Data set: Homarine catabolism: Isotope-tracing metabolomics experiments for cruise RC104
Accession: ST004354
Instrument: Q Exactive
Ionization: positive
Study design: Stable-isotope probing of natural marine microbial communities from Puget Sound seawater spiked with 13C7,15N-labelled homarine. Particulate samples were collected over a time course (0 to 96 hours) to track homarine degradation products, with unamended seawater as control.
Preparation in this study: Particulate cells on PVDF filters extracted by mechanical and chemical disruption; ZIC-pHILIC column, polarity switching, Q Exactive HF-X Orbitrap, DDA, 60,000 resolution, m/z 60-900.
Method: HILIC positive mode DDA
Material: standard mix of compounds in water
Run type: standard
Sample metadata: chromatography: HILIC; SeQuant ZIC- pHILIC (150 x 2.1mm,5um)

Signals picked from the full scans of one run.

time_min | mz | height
12.83 | 168.069 | 9.2e3
12.83 | 286.212 | 8.5e3
12.83 | 158.154 | 8.1e3
12.83 | 217.107 | 8.0e3
12.85 | 215.089 | 2.1e4
12.85 | 544.938 | 1.7e4
12.85 | 418.952 | 1.6e4
12.85 | 543.941 | 1.4e4
12.85 | 384.403 | 1.2e4
12.85 | 103.551 | 1.2e4
12.85 | 346.950 | 1.1e4
12.85 | 225.984 | 7.7e3
12.87 | 168.025 | 1.3e4
12.87 | 175.123 | 1.2e4
12.87 | 226.024 | 9.9e3
12.87 | 166.123 | 8.8e3
12.89 | 164.080 | 3.6e4
12.89 | 194.089 | 3.6e4
12.91 | 270.011 | 3.1e4
12.91 | 113.060 | 3.0e4
12.91 | 142.048 | 1.9e4
12.91 | 99.044 | 1.7e4
12.91 | 259.008 | 1.1e4
12.91 | 94.040 | 9.9e3
12.91 | 97.085 | 9.4e3
12.91 | 125.029 | 8.5e3
12.91 | 74.093 | 8.3e3
12.91 | 294.979 | 7.7e3
12.94 | 149.081 | 2.4e4
12.94 | 354.977 | 1.2e4
12.94 | 164.178 | 1.0e4
12.94 | 208.170 | 8.6e3
12.94 | 122.968 | 8.5e3
12.96 | 206.102 | 3.8e4
12.96 | 293.123 | 1.9e4
12.96 | 315.003 | 1.5e4
12.96 | 123.112 | 1.5e4
12.96 | 71.050 | 1.5e4
12.96 | 497.918 | 1.4e4
12.96 | 280.999 | 1.3e4
12.96 | 280.002 | 1.1e4
12.96 | 558.918 | 1.1e4
12.96 | 99.056 | 9.8e3
12.96 | 524.896 | 9.8e3
12.96 | 99.988 | 9.7e3
12.96 | 181.163 | 8.2e3
12.98 | 87.045 | 4.1e4
12.98 | 115.059 | 3.3e4
12.98 | 123.394 | 1.9e4
12.98 | 189.076 | 1.7e4
12.98 | 196.088 | 1.7e4
12.98 | 647.883 | 1.5e4
12.98 | 351.176 | 1.5e4
12.98 | 115.964 | 1.1e4
12.98 | 104.049 | 9.1e3
12.98 | 123.056 | 8.7e3
12.98 | 179.162 | 8.0e3
12.98 | 128.071 | 7.6e3
13.00 | 439.994 | 2.1e4
13.00 | 123.065 | 1.5e4
13.00 | 394.007 | 1.4e4
13.00 | 141.139 | 1.4e4
13.00 | 210.058 | 1.0e4
13.00 | 145.985 | 8.5e3
13.00 | 289.000 | 7.8e3
13.03 | 184.037 | 1.3e4
13.03 | 62.982 | 1.1e4
13.03 | 626.909 | 1.0e4
13.03 | 304.993 | 9.4e3
13.05 | 183.035 | 2.6e4
13.05 | 114.105 | 1.2e4
13.05 | 243.016 | 1.2e4
13.05 | 353.981 | 1.0e4
13.05 | 384.403 | 9.4e3
13.05 | 352.259 | 9.4e3
13.05 | 240.014 | 8.9e3
13.08 | 115.059 | 3.0e4
13.08 | 84.058 | 2.7e4
13.08 | 316.995 | 1.2e4
13.08 | 95.086 | 1.1e4
13.10 | 95.050 | 3.0e4
13.10 | 147.092 | 1.4e4
13.10 | 311.966 | 1.3e4
13.10 | 503.911 | 1.3e4
13.10 | 145.934 | 9.8e3
13.10 | 236.953 | 9.4e3
13.10 | 165.030 | 8.3e3
13.10 | 141.006 | 8.1e3
13.12 | 240.985 | 1.1e4
13.12 | 525.893 | 1.1e4
13.12 | 663.861 | 1.0e4
13.12 | 217.107 | 8.7e3
13.12 | 165.012 | 7.7e3
13.15 | 144.102 | 3.3e4
13.15 | 114.066 | 3.0e4
13.15 | 139.050 | 2.5e4
13.15 | 209.052 | 1.4e4
13.15 | 90.055 | 1.1e4
13.15 | 98.060 | 1.1e4
13.15 | 153.051 | 9.9e3
13.15 | 141.113 | 9.5e3
13.15 | 197.995 | 8.8e3
13.17 | 142.048 | 2.0e4
13.17 | 165.147 | 1.2e4
13.17 | 164.106 | 1.1e4
13.17 | 131.082 | 1.0e4
13.17 | 350.017 | 8.7e3
13.17 | 112.062 | 8.4e3
13.17 | 97.001 | 8.2e3
13.17 | 499.951 | 7.7e3
13.19 | 82.053 | 1.1e4
13.19 | 225.984 | 9.0e3
13.19 | 176.025 | 8.3e3
13.19 | 241.022 | 7.8e3
13.22 | 370.098 | 1.8e4
13.22 | 123.015 | 1.7e4
13.22 | 225.037 | 1.0e4
13.22 | 440.995 | 8.0e3
13.24 | 90.526 | 2.7e4
13.24 | 427.095 | 2.3e4
13.24 | 239.051 | 2.3e4
13.24 | 234.185 | 1.0e4
13.24 | 98.072 | 8.5e3
13.24 | 240.142 | 7.8e3
13.26 | 198.025 | 2.1e4
13.26 | 215.089 | 2.0e4
13.26 | 193.046 | 1.8e4
13.26 | 304.248 | 9.6e3
13.29 | 483.015 | 2.1e4
13.29 | 368.958 | 1.5e4
13.29 | 261.037 | 1.5e4
13.29 | 286.985 | 1.2e4
13.29 | 324.165 | 1.1e4
13.31 | 73.077 | 2.8e4
13.31 | 375.116 | 7.7e3
13.33 | 278.063 | 3.1e4
13.33 | 168.050 | 2.3e4
13.33 | 524.897 | 1.1e4
13.33 | 536.165 | 1.0e4
13.33 | 207.005 | 1.0e4
13.33 | 286.212 | 9.3e3
13.33 | 409.984 | 8.6e3
13.33 | 236.074 | 7.9e3
13.35 | 243.026 | 3.9e4
13.35 | 485.010 | 1.4e4
13.35 | 73.065 | 1.2e4
13.35 | 283.019 | 9.3e3
13.35 | 206.102 | 7.8e3
13.37 | 324.033 | 4.0e4
13.37 | 142.048 | 1.5e4
13.37 | 131.082 | 1.2e4
13.37 | 103.551 | 1.0e4
13.37 | 172.152 | 1.0e4
13.37 | 83.039 | 1.0e4
13.37 | 340.010 | 9.9e3
13.37 | 202.040 | 9.3e3
13.39 | 215.088 | 1.5e4
13.39 | 123.066 | 1.4e4
13.39 | 104.037 | 9.2e3
13.39 | 101.053 | 7.6e3
13.42 | 162.128 | 1.2e4
13.42 | 123.016 | 8.0e3
13.42 | 227.025 | 7.9e3
13.44 | 104.049 | 1.1e4
13.44 | 229.950 | 9.8e3
13.46 | 115.060 | 2.7e4
13.46 | 256.263 | 1.0e4
13.46 | 198.128 | 9.8e3
13.46 | 145.934 | 9.2e3
13.46 | 74.034 | 8.0e3
13.48 | 319.114 | 1.2e4
13.48 | 142.123 | 7.8e3
13.51 | 182.028 | 1.1e4
13.51 | 84.045 | 1.1e4
13.51 | 275.091 | 1.1e4
13.51 | 127.017 | 9.8e3
13.51 | 454.960 | 9.5e3
13.51 | 500.948 | 9.3e3
13.51 | 141.006 | 8.4e3
13.53 | 502.914 | 1.5e4
13.53 | 159.030 | 1.1e4
13.53 | 183.081 | 7.8e3
13.56 | 125.047 | 1.2e4
13.56 | 89.060 | 1.1e4
13.56 | 330.975 | 1.1e4
13.56 | 154.005 | 1.1e4
13.56 | 536.165 | 8.0e3
13.56 | 149.013 | 8.0e3
13.58 | 648.885 | 1.5e4
13.58 | 329.964 | 1.2e4
13.58 | 98.985 | 1.0e4
13.60 | 240.985 | 9.0e3
13.60 | 268.977 | 8.4e3
13.60 | 210.058 | 8.2e3
13.63 | 542.940 | 2.8e4
13.63 | 354.126 | 2.3e4
13.63 | 123.394 | 2.1e4
13.65 | 246.108 | 3.2e4
13.65 | 184.075 | 1.4e4
13.65 | 245.124 | 1.3e4
